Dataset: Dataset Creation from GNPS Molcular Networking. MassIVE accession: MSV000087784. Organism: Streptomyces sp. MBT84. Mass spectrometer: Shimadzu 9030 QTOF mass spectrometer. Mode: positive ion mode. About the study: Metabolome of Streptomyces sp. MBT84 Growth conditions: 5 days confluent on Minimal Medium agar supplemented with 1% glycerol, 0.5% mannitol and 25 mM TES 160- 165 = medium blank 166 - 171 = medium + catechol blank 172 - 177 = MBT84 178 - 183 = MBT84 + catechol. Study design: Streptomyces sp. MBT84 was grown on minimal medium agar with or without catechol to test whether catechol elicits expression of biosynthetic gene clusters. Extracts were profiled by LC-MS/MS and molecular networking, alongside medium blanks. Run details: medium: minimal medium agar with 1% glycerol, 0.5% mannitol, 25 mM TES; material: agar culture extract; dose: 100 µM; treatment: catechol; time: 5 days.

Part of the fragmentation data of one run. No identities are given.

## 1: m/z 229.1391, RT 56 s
peak 101.0592 39 / peak 102.9485 3 / peak 111.0442 40 / peak 111.9841 12 / peak 114.9477 100 / peak 116.9630 10 / peak 126.9477 5 / peak 128.9632 10 / peak 129.0532 5 / peak 129.9710 23 / peak 131.9502 27 / peak 132.9580 13 / peak 139.9793 7 / peak 142.9425 3 / peak 144.9574 2 / peak 146.9736 41 / peak 155.9741 56 / peak 157.9657 69 / peak 164.9842 6 / peak 175.9772 9 / peak 187.9773 4 / peak 188.0013 7

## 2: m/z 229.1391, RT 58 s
peak 101.0592 56 / peak 102.9464 4 / peak 111.0440 57 / peak 111.9845 14 / peak 114.9479 100 / peak 116.9274 3 / peak 116.9635 11 / peak 126.9484 4 / peak 128.9631 6 / peak 129.0541 9 / peak 129.9704 25 / peak 131.9507 23 / peak 132.9585 9 / peak 139.9801 11 / peak 144.9595 3 / peak 146.9737 50 / peak 155.9743 47 / peak 157.9661 85 / peak 164.9851 4 / peak 175.9764 8 / peak 187.9771 5 / peak 188.0005 5

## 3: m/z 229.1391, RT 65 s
peak 101.0597 98 / peak 111.0439 100 / peak 129.0529 14

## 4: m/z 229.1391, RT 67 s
peak 101.0595 100 / peak 111.0442 87 / peak 129.0538 13

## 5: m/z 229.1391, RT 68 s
peak 101.0594 100 / peak 111.0440 96 / peak 129.0541 21

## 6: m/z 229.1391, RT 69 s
peak 101.0595 100 / peak 111.0438 97 / peak 127.0757 3 / peak 129.0548 16

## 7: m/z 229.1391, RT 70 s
peak 101.0596 100 / peak 111.0437 84 / peak 129.0550 19 / peak 141.0911 2

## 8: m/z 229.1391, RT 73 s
peak 101.0598 100 / peak 111.0438 99 / peak 127.0769 3 / peak 129.0549 16

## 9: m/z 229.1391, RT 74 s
peak 101.0594 98 / peak 101.9648 4 / peak 111.0440 100 / peak 129.0549 16

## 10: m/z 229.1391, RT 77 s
peak 101.0597 100 / peak 111.0440 80 / peak 127.0745 2 / peak 129.0543 18

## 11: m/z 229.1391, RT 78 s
peak 101.0598 100 / peak 101.9379 2 / peak 111.0439 79 / peak 129.0544 15

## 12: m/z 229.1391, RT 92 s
peak 101.0597 97 / peak 111.0438 100 / peak 129.0541 18 / peak 141.0907 4

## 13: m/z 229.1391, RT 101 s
peak 101.0596 100 / peak 111.0439 99 / peak 115.0358 4 / peak 129.0550 19

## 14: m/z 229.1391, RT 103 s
peak 101.0595 90 / peak 111.0441 100 / peak 129.0547 17

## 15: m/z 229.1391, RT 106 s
peak 101.0596 98 / peak 101.0973 2 / peak 111.0439 100 / peak 129.0543 20

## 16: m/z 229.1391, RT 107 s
peak 101.0596 100 / peak 111.0440 98 / peak 129.0542 18 / peak 141.0907 4

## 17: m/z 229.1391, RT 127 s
peak 101.0595 86 / peak 111.0437 100 / peak 115.0352 4 / peak 129.0545 15

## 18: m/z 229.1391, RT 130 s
peak 101.0595 100 / peak 111.0442 93 / peak 129.0547 17 / peak 141.0903 4

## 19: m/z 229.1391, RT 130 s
peak 101.0596 99 / peak 111.0437 100 / peak 115.0366 5 / peak 129.0541 18

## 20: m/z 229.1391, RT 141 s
peak 101.0594 98 / peak 111.0442 100 / peak 115.0364 33 / peak 129.0543 14

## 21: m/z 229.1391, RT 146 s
peak 101.0595 100 / peak 111.0443 92 / peak 115.0363 4 / peak 129.0537 16

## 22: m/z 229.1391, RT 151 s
peak 101.0598 100 / peak 111.0441 89 / peak 129.0543 15

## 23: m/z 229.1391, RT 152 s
peak 101.0595 100 / peak 102.9649 3 / peak 111.0438 98 / peak 129.0545 30

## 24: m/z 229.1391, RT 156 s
peak 101.0593 100 / peak 101.0974 5 / peak 111.0443 94 / peak 129.0546 15

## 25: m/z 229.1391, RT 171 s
peak 101.0598 100 / peak 111.0437 90 / peak 129.0546 13

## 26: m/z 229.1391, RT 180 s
peak 101.0596 100 / peak 101.9631 4 / peak 111.0439 96 / peak 129.0549 22

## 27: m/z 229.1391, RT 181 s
peak 101.0594 100 / peak 111.0437 79 / peak 129.0552 12 / peak 141.0923 4

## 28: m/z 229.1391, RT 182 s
peak 101.0597 92 / peak 111.0439 100 / peak 129.0539 13 / peak 147.1167 5

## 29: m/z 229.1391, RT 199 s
peak 101.0595 94 / peak 111.0439 100 / peak 129.0545 23 / peak 141.0918 5

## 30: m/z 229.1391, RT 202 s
peak 101.0594 100 / peak 111.0441 97 / peak 129.0538 18

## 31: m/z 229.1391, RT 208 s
peak 101.0593 100 / peak 101.0968 4 / peak 111.0439 95 / peak 129.0548 18

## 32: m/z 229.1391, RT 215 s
peak 101.0594 100 / peak 111.0442 83 / peak 129.0543 19 / peak 141.0920 3

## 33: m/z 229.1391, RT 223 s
peak 101.0597 100 / peak 101.0971 4 / peak 111.0440 66 / peak 129.0535 11

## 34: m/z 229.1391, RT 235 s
peak 101.0598 90 / peak 109.0625 5 / peak 111.0438 100 / peak 129.0543 15

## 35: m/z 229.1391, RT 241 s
peak 101.0593 100 / peak 111.0437 93 / peak 129.0541 17 / peak 141.0903 5

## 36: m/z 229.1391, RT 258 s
peak 101.0596 100 / peak 111.0439 90 / peak 129.0544 20 / peak 229.1403 21

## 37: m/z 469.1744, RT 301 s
peak 293.0808 17 / peak 319.0964 30 / peak 321.0748 18 / peak 321.1113 8 / peak 331.0949 7 / peak 333.0746 6 / peak 343.0970 17 / peak 345.1123 6 / peak 347.0930 17 / peak 365.1025 16 / peak 371.0901 12 / peak 377.1024 10 / peak 387.1215 11 / peak 389.0996 14 / peak 389.1391 13 / peak 405.1338 15 / peak 409.1281 39 / peak 423.0113 7 / peak 423.1441 100 / peak 427.1384 13 / peak 433.1296 8 / peak 451.1405 77

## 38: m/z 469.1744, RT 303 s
peak 293.0793 14 / peak 305.0782 6 / peak 319.0970 25 / peak 321.0745 16 / peak 321.1097 7 / peak 343.0963 9 / peak 345.1117 6 / peak 347.0917 18 / peak 361.1072 7 / peak 365.1012 20 / peak 377.1033 10 / peak 387.1240 8 / peak 389.1036 16 / peak 389.1381 13 / peak 395.1152 7 / peak 405.1330 18 / peak 409.1282 35 / peak 415.1151 8 / peak 423.1448 100 / peak 427.1364 8 / peak 433.1259 14 / peak 451.1397 76

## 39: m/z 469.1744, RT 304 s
peak 293.0822 11 / peak 305.0813 5 / peak 319.0965 27 / peak 321.0745 11 / peak 321.1109 9 / peak 331.0966 8 / peak 343.0965 20 / peak 347.0907 23 / peak 361.1068 7 / peak 365.1018 23 / peak 371.0913 8 / peak 377.1036 10 / peak 387.1218 10 / peak 389.1032 19 / peak 389.1385 13 / peak 395.1146 6 / peak 405.1337 14 / peak 409.1286 37 / peak 423.1438 100 / peak 427.1375 11 / peak 433.1290 20 / peak 451.1388 73

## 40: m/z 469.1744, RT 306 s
peak 293.0803 8 / peak 305.0794 6 / peak 319.0970 27 / peak 321.0767 9 / peak 321.1133 9 / peak 331.0959 6 / peak 343.0966 18 / peak 347.0918 18 / peak 361.1079 7 / peak 365.1030 18 / peak 371.0936 6 / peak 377.1017 9 / peak 387.1226 10 / peak 389.1037 11 / peak 389.1394 13 / peak 405.1333 15 / peak 409.1297 34 / peak 415.1184 6 / peak 423.1445 100 / peak 427.1397 9 / peak 433.1279 14 / peak 451.1390 67

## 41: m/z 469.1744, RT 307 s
peak 293.0795 12 / peak 305.0821 6 / peak 319.0966 31 / peak 321.0760 9 / peak 321.1133 7 / peak 331.0963 9 / peak 343.0971 18 / peak 345.1123 7 / peak 347.0920 25 / peak 361.1065 7 / peak 365.1026 28 / peak 371.0933 8 / peak 377.1039 15 / peak 387.1220 9 / peak 389.1014 9 / peak 389.1387 16 / peak 405.1339 22 / peak 409.1296 32 / peak 423.1437 100 / peak 427.1368 9 / peak 433.1278 14 / peak 451.1380 67

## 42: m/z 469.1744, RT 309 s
peak 293.0801 13 / peak 305.0821 7 / peak 319.0970 31 / peak 321.0727 8 / peak 321.1124 11 / peak 331.0988 8 / peak 343.0980 28 / peak 347.0900 23 / peak 361.1069 7 / peak 365.1021 31 / peak 371.0918 11 / peak 377.1012 11 / peak 387.1243 12 / peak 389.1024 10 / peak 389.1411 16 / peak 391.1161 8 / peak 405.1320 20 / peak 409.1286 32 / peak 423.1435 100 / peak 427.1392 13 / peak 433.1262 17 / peak 451.1389 80

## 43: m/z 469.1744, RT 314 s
peak 198.1492 100 / peak 210.1498 64 / peak 228.1599 18 / peak 255.1714 25 / peak 272.1959 49 / peak 297.2535 23 / peak 319.0976 17 / peak 321.0764 31 / peak 336.2286 18 / peak 337.2122 83 / peak 347.0914 15 / peak 354.2400 30 / peak 365.1014 16 / peak 382.2327 32 / peak 405.1308 17 / peak 409.1274 37 / peak 423.1440 72 / peak 423.3313 17 / peak 424.3177 73 / peak 427.1387 15 / peak 451.1408 76 / peak 451.3260 23

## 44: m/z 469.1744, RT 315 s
peak 170.1536 16 / peak 198.1487 100 / peak 210.1490 70 / peak 255.1711 24 / peak 272.1957 49 / peak 293.0788 11 / peak 297.2545 43 / peak 321.0751 23 / peak 336.2267 22 / peak 337.2127 74 / peak 354.2381 26 / peak 365.1026 20 / peak 377.1019 13 / peak 382.2336 37 / peak 405.1372 13 / peak 409.1282 16 / peak 415.1166 11 / peak 423.1453 56 / peak 424.3170 59 / peak 433.1272 11 / peak 451.1372 40 / peak 451.3272 13

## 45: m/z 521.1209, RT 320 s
peak 381.0932 5 / peak 417.1299 11 / peak 521.1218 100

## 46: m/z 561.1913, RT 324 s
peak 117.0541 13 / peak 319.0970 5 / peak 321.0738 4 / peak 347.0914 9 / peak 387.1246 2 / peak 389.1050 5 / peak 405.1346 3 / peak 409.1287 13 / peak 415.1156 3 / peak 421.1282 21 / peak 423.1418 10 / peak 427.1385 25 / peak 433.1243 4 / peak 439.1358 3 / peak 451.1381 33 / peak 463.1414 5 / peak 469.1483 9 / peak 489.1487 3 / peak 507.1681 7 / peak 525.1761 100 / peak 533.1843 4 / peak 543.1870 6

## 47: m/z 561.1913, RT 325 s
peak 117.0544 18 / peak 319.0979 5 / peak 347.0925 9 / peak 365.1003 3 / peak 377.1022 5 / peak 387.1216 3 / peak 389.1016 3 / peak 405.1355 3 / peak 409.1278 15 / peak 415.1167 3 / peak 421.1284 26 / peak 423.1423 10 / peak 427.1387 19 / peak 433.1261 4 / peak 451.1378 38 / peak 463.1383 4 / peak 469.1497 9 / peak 481.1502 2 / peak 507.1634 4 / peak 525.1752 100 / peak 533.1763 2 / peak 543.1835 8

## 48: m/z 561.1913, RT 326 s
peak 117.0546 13 / peak 319.0967 5 / peak 321.0770 2 / peak 343.0968 2 / peak 347.0902 11 / peak 365.1028 3 / peak 377.1030 3 / peak 387.1198 2 / peak 389.1027 4 / peak 409.1285 15 / peak 415.1147 4 / peak 421.1289 21 / peak 423.1439 11 / peak 427.1387 20 / peak 433.1272 5 / peak 439.1413 4 / peak 451.1392 36 / peak 463.1375 5 / peak 469.1500 10 / peak 507.1686 8 / peak 525.1758 100 / peak 543.1871 9

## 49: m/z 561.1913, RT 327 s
peak 117.0548 16 / peak 319.0978 8 / peak 343.0948 3 / peak 347.0927 11 / peak 377.1053 4 / peak 387.1207 2 / peak 389.1021 5 / peak 409.1288 13 / peak 415.1161 3 / peak 421.1269 22 / peak 423.1464 11 / peak 427.1383 20 / peak 433.1288 8 / peak 439.1392 4 / peak 451.1082 2 / peak 451.1395 32 / peak 463.1399 4 / peak 469.1507 10 / peak 507.1673 9 / peak 525.1769 100 / peak 543.1462 2 / peak 543.1895 9

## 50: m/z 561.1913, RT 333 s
peak 111.0440 40 / peak 293.0815 6 / peak 319.0985 7 / peak 347.0913 18 / peak 357.0774 6 / peak 359.0894 8 / peak 360.0994 7 / peak 371.0948 4 / peak 387.0873 12 / peak 387.1245 16 / peak 388.0967 10 / peak 405.1345 8 / peak 415.1167 17 / peak 422.1348 19 / peak 450.1322 13 / peak 515.1742 4 / peak 525.1799 7 / peak 533.1803 100

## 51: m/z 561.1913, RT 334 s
peak 111.0438 54 / peak 319.0982 16 / peak 347.0906 20 / peak 357.0766 7 / peak 359.0927 17 / peak 360.1029 8 / peak 371.0922 3 / peak 387.0861 20 / peak 387.1230 21 / peak 389.1021 5 / peak 397.1427 2 / peak 405.1352 6 / peak 415.1166 16 / peak 422.1342 16 / peak 433.1290 5 / peak 450.1314 14 / peak 451.1386 5 / peak 533.1815 100 / peak 543.1655 6

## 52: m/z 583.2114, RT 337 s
peak 349.1075 9 / peak 371.1163 7 / peak 379.1191 7 / peak 397.1296 7 / peak 399.1203 6 / peak 417.1334 32 / peak 423.1527 6 / peak 435.1433 68 / peak 451.1385 16 / peak 453.1538 92 / peak 469.1496 37 / peak 471.1627 15 / peak 523.1986 6 / peak 524.1800 3 / peak 537.2075 7 / peak 547.1962 11 / peak 565.2020 56 / peak 583.2159 100

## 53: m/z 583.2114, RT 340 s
peak 115.0748 6 / peak 319.0976 2 / peak 321.0750 3 / peak 339.0879 4 / peak 365.1020 4 / peak 377.1066 2 / peak 389.1026 2 / peak 405.1326 3 / peak 415.1186 3 / peak 417.1325 2 / peak 423.1450 7 / peak 433.1289 10 / peak 435.1392 5 / peak 451.1391 43 / peak 453.1532 5 / peak 469.1498 54 / peak 471.1619 2 / peak 523.1961 8 / peak 537.2112 8 / peak 541.2065 5 / peak 565.2074 21 / peak 583.2177 100

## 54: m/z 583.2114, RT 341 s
peak 115.0748 6 / peak 319.0961 2 / peak 321.0741 2 / peak 339.0849 4 / peak 347.0924 1 / peak 365.1041 3 / peak 389.1022 4 / peak 405.1333 2 / peak 407.1125 2 / peak 409.1280 1 / peak 423.1442 8 / peak 427.1375 1 / peak 433.1286 8 / peak 435.1412 1 / peak 451.1391 35 / peak 453.1516 1 / peak 469.1496 48 / peak 523.1966 8 / peak 537.2115 8 / peak 541.2076 4 / peak 565.2067 17 / peak 583.2174 100

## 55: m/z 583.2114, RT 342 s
peak 115.0749 6 / peak 319.0986 1 / peak 321.0747 1 / peak 339.0843 3 / peak 347.0898 1 / peak 365.1005 2 / peak 371.0911 1 / peak 389.1016 4 / peak 395.1190 1 / peak 405.1334 4 / peak 407.1119 2 / peak 409.1279 1 / peak 415.1179 1 / peak 423.1437 6 / peak 433.1285 7 / peak 451.1392 32 / peak 469.1497 48 / peak 523.1955 8 / peak 537.2131 10 / peak 541.2057 3 / peak 565.2082 15 / peak 583.2174 100

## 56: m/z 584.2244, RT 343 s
peak 115.0745 4 / peak 320.0988 2 / peak 340.0878 4 / peak 366.1064 3 / peak 406.1356 3 / peak 424.1434 7 / peak 434.1339 8 / peak 451.1402 7 / peak 452.1428 29 / peak 469.1489 9 / peak 470.1532 42 / peak 524.1992 7 / peak 538.2162 8 / peak 542.2157 3 / peak 566.2111 21 / peak 584.2212 100

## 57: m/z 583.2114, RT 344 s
peak 115.0754 7 / peak 339.0870 3 / peak 365.1059 3 / peak 389.1004 3 / peak 409.1310 1 / peak 415.1194 2 / peak 423.1440 6 / peak 433.1269 6 / peak 451.1397 30 / peak 453.1587 2 / peak 469.1492 44 / peak 523.1944 10 / peak 537.1902 1 / peak 537.2148 8 / peak 565.2075 16 / peak 583.2175 100

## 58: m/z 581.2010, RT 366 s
peak 111.0435 11 / peak 389.1039 4 / peak 391.1170 9 / peak 399.1208 5 / peak 415.1193 4 / peak 417.1329 10 / peak 435.1458 10 / peak 451.1395 10 / peak 459.1466 4 / peak 469.1515 4 / peak 481.1576 4 / peak 483.1442 4 / peak 519.1630 7 / peak 521.1765 6 / peak 527.1710 6 / peak 535.1896 18 / peak 539.1890 4 / peak 540.1278 22 / peak 545.1806 51 / peak 563.1500 4 / peak 563.1891 100 / peak 581.1975 80

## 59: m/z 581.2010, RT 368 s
peak 111.0438 11 / peak 349.1060 5 / peak 367.1090 5 / peak 373.1053 7 / peak 375.1255 5 / peak 391.1161 6 / peak 399.1248 5 / peak 415.1181 7 / peak 417.1314 6 / peak 435.1455 17 / peak 451.1382 12 / peak 469.1472 6 / peak 481.1521 4 / peak 501.1584 4 / peak 519.1621 7 / peak 521.1766 7 / peak 535.1896 15 / peak 539.1828 5 / peak 540.1282 25 / peak 545.1810 50 / peak 563.1904 100 / peak 581.1974 95

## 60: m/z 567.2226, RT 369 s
peak 115.0753 3 / peak 305.0835 5 / peak 349.1060 2 / peak 373.1077 3 / peak 391.1160 4 / peak 399.1225 3 / peak 417.1298 6 / peak 435.1442 21 / peak 453.1544 69 / peak 549.1395 2 / peak 549.2128 3 / peak 567.2231 100

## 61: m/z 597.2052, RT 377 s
peak 111.0443 60 / peak 197.0810 15 / peak 325.0677 10 / peak 347.0937 19 / peak 351.0852 10 / peak 365.1031 25 / peak 377.1033 17 / peak 387.1280 12 / peak 389.1012 37 / peak 407.1118 34 / peak 415.1168 25 / peak 433.1278 54 / peak 485.1432 21 / peak 493.1141 14 / peak 497.1485 12 / peak 517.1476 22 / peak 533.1792 39 / peak 537.1747 30 / peak 543.1655 12 / peak 551.1877 16 / peak 561.1750 91 / peak 579.1845 100

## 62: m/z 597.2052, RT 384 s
peak 111.0440 55 / peak 347.0926 15 / peak 361.1098 5 / peak 365.1031 11 / peak 389.1014 11 / peak 391.1190 11 / peak 405.1010 13 / peak 407.1108 15 / peak 411.1127 7 / peak 415.1149 8 / peak 433.1288 19 / peak 451.1409 18 / peak 468.1401 6 / peak 469.1516 5 / peak 519.1715 12 / peak 533.1806 53 / peak 537.1794 27 / peak 551.1954 12 / peak 561.1741 64 / peak 579.1854 100

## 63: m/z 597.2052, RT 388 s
peak 111.0438 17 / peak 335.0898 8 / peak 347.0899 5 / peak 365.1020 9 / peak 389.1011 11 / peak 391.1144 5 / peak 405.1330 6 / peak 407.1103 16 / peak 415.1208 6 / peak 423.1420 5 / peak 425.1239 6 / peak 433.1263 17 / peak 451.1395 14 / peak 465.1547 15 / peak 483.1640 100 / peak 517.1496 8 / peak 533.1814 22 / peak 537.1765 13 / peak 551.1901 24 / peak 561.1760 59 / peak 579.1853 52 / peak 579.2206 10
